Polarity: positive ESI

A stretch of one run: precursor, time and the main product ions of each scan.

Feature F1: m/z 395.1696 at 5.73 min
LARGE: 107.085 109.065 119.085 123.080 135.080 157.101 171.116 173.096 203.106 211.112 225.127 229.122 243.138 253.122 271.133 285.148 289.143 299.127 303.159 313.143 317.138 331.153 341.138 349.165 359.148 359.186 377.156 395.169.

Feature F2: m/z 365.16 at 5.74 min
LARGE: 107.085 109.065 119.085 133.101 135.080 145.101 157.101 171.117 173.096 187.112 199.111 213.127 227.107 227.143 241.122 245.116 255.138 259.133 273.148 283.133 287.127 301.143 319.154 329.138 329.174 347.149 347.186 365.159.

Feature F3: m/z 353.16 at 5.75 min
LARGE: 107.085 109.065 133.101 145.101 157.101 159.117 161.096 171.117 173.096 187.111 191.106 201.090 201.127 215.106 229.122 243.137 247.132 257.116 261.148 271.133 275.127 289.143 299.127 307.152 317.137 317.174 335.148 353.157.

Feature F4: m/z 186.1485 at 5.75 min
LARGE: 91.054 93.070 95.085 109.101 119.085 137.096 154.122 186.149. SMALL: 79.054 81.070 100.075 112.112 134.096 136.112.

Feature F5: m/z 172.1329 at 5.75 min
LARGE: 109.101. SMALL: 81.070 83.086 95.085 111.080 119.085 137.096 155.106.

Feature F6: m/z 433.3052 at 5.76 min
LARGE: 415.296 433.305. SMALL: 81.070 93.070 95.049 95.085 105.070 107.085 119.085 121.101 123.080 133.101 147.080 159.080 161.096 170.118 196.133 239.106 281.153 341.177 351.158 355.155 369.170 387.179 397.157 397.201 401.165 415.172.

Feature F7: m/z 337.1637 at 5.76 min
LARGE: 93.070 109.065 119.085 133.101 157.101 159.117 171.117 173.096 175.112 185.132 189.090 199.111 203.106 213.127 227.143 231.137 236.128 245.153 255.138 259.132 273.148 291.159 301.143 319.153 337.164. SMALL: 145.101 161.096 191.106.

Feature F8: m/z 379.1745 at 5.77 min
LARGE: 93.070 105.070 107.085 109.065 119.085 143.085 145.101 157.101 171.117 173.096 199.111 213.127 215.106 241.121 255.137 269.153 273.148 287.128 287.159 297.148 301.143 315.159 325.142 333.170 343.154 361.127 361.165 379.174.

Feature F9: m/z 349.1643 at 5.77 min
LARGE: 109.065 145.101 157.101 161.096 171.117 183.117 187.111 211.112 225.127 229.122 239.143 243.137 257.152 267.138 285.148 303.159 313.143 331.154 331.190 349.166. SMALL: 81.070 107.085 119.085 143.085 189.090 197.132 215.106 271.131.

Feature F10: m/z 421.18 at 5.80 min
LARGE: 81.070 93.070 95.049 105.070 107.086 119.085 121.101 131.085 133.101 135.080 145.101 159.081 159.116 161.096 177.090 227.106 251.144 255.137 269.152 283.132 297.148 311.163 325.112 339.159 357.172 375.182 385.166 403.178.

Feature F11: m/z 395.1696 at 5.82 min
LARGE: 93.070 95.049 95.085 107.085 109.065 161.096 171.116 173.096 187.111 199.112 203.106 229.123 243.101 243.138 257.117 257.155 267.138 271.133 285.148 289.144 299.127 313.143 317.138 331.154 349.165 359.148 377.160 395.170.

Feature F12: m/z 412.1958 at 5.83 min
LARGE: 285.148 303.158 313.143 317.138 331.153 341.138 349.165 359.148 377.159 395.171. SMALL: 105.070 119.085 199.111 243.138 257.153 271.133 289.143 299.127 313.179 315.158 335.148 341.175 345.133 359.186 363.142 377.120 377.197 412.197.

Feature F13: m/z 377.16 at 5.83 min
LARGE: 225.128 267.138 285.148 295.132 313.143 331.154 341.138 341.174 359.149 359.189 377.158. SMALL: 85.065 131.086 135.080 143.086 157.102 159.080 171.117 197.133 211.112 239.143 243.137 253.121 271.133 299.127 313.179 317.140 345.143.

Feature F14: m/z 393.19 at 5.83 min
LARGE: 93.070 107.085 109.065 119.085 145.101 157.101 159.081 171.117 177.091 203.106 213.127 229.122 241.121 255.138 269.119 269.152 283.133 301.143 311.127 311.164 315.122 329.138 329.175 347.148 357.170 375.143 375.181 393.191.

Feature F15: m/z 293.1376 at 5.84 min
LARGE: 105.070 107.085 119.085 131.085 145.101 157.101 159.117 173.096 187.111 201.127 205.122 215.106 219.137 229.122 233.115 247.132 275.128 275.164 293.138. SMALL: 133.101 147.080 159.080 161.096 171.116 173.132 187.148 191.106 257.116.

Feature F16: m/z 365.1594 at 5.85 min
LARGE: 107.086 119.086 135.080 145.101 157.101 159.117 161.096 171.117 173.096 199.112 213.127 217.122 227.107 227.143 241.122 255.137 259.133 273.148 283.132 287.128 301.143 301.179 319.153 329.137 329.175 347.149 347.186 365.159.

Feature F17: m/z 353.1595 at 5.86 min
LARGE: 107.085 109.065 119.085 123.080 133.101 135.080 145.101 147.081 151.075 173.096 187.111 201.091 201.127 203.106 215.107 229.122 243.137 247.132 261.148 271.132 275.127 289.143 307.154 317.138 317.174 335.149 336.149 353.158.

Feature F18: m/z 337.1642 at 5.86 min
LARGE: 93.070 107.085 109.065 119.085 133.101 145.101 157.101 159.117 171.117 173.096 185.132 187.111 189.090 203.106 213.127 217.122 227.142 231.137 245.116 245.153 255.138 259.132 273.148 277.143 291.158 301.143 319.155 337.165.

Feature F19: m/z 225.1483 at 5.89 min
LARGE: 85.028 123.080 123.117 165.091 207.138 225.148. SMALL: 93.070 95.085 99.044 105.070 107.085 109.065 109.101 119.085 121.101 133.101 137.060 137.096 141.091 147.080 149.096 151.075 161.096 167.107 179.106 193.085 207.002 207.102.

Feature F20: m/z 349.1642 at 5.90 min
LARGE: 157.101 197.132 225.127 229.122 243.137 257.154 271.133 285.148 303.159 313.143 331.154 331.191 349.165. SMALL: 107.085 109.065 119.086 133.101 171.117 183.117 187.112 199.111 201.128 211.112 211.148 239.144 289.144 313.179 331.116.

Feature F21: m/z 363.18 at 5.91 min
LARGE: 93.070 107.085 109.065 119.085 135.080 157.101 171.116 200.070 211.112 215.107 229.122 239.143 243.137 257.153 271.133 271.167 281.153 285.148 299.128 299.164 303.159 317.138 317.175 327.159 345.134 345.170 345.215 363.180.

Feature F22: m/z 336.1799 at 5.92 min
LARGE: 161.096 318.170 319.153 336.180. SMALL: 84.081 85.065 107.085 123.080 133.101 135.044 135.116 145.101 157.101 159.117 163.112 190.085 255.139 272.133 272.165 273.148 290.142 290.177 300.160 301.142 304.118 304.190 318.136 319.117.

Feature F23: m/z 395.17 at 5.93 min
LARGE: 105.070 107.085 109.065 119.085 135.080 145.101 157.101 173.096 187.112 203.106 215.107 229.122 243.138 267.138 271.133 285.148 289.143 299.127 303.159 313.142 317.138 331.153 349.164 359.148 359.186 360.151 377.160 395.166.

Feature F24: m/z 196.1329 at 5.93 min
LARGE: 178.122 196.133. SMALL: 150.091 164.070.

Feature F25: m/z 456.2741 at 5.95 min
LARGE: 258.185 274.180 420.253 438.263 456.271. SMALL: 81.070 95.049 149.096 161.096 163.075 189.091 248.200 257.176 339.158 343.153 356.300 357.168 361.163 375.140 375.178 385.162 389.163 393.146 402.242 403.134 403.177 421.140 421.191.

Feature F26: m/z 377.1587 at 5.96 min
LARGE: 313.143 359.149 377.158. SMALL: 93.070 105.070 107.085 109.065 119.085 133.101 145.101 157.100 171.116 173.096 183.117 211.111 225.127 229.122 243.137 253.121 267.138 271.133 285.148 295.132 331.154 341.138 341.175 345.224 359.186.

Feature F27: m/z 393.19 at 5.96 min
LARGE: 107.086 109.065 135.080 145.101 147.080 159.080 169.101 173.095 241.122 259.141 269.118 269.150 283.132 283.168 287.127 301.144 311.128 311.164 315.126 329.138 329.174 339.159 347.149 357.133 357.170 375.143 375.182 393.193.

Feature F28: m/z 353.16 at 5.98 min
LARGE: 109.065 119.085 133.101 145.101 159.117 171.116 173.096 187.111 201.127 203.106 205.123 215.107 229.122 243.138 247.132 257.117 257.154 271.132 275.127 289.143 293.138 307.154 317.138 317.174 335.147 335.185 336.147 353.158.

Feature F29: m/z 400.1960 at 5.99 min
LARGE: 259.132 273.148 287.127 301.143 305.137 319.153 329.138 333.132 337.164 347.148 347.185 351.143 365.159 383.170. SMALL: 107.085 109.065 119.085 231.137 241.122 245.117 255.138 277.142 291.158 301.179 315.122 323.148 329.174 365.196.

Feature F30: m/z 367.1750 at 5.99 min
LARGE: 107.085 109.065 119.085 121.101 123.080 135.080 145.101 157.101 159.117 173.096 187.111 215.106 229.122 243.138 257.154 261.148 271.132 285.148 289.143 303.123 303.158 313.142 321.169 331.153 332.155 349.164 350.165 367.173.
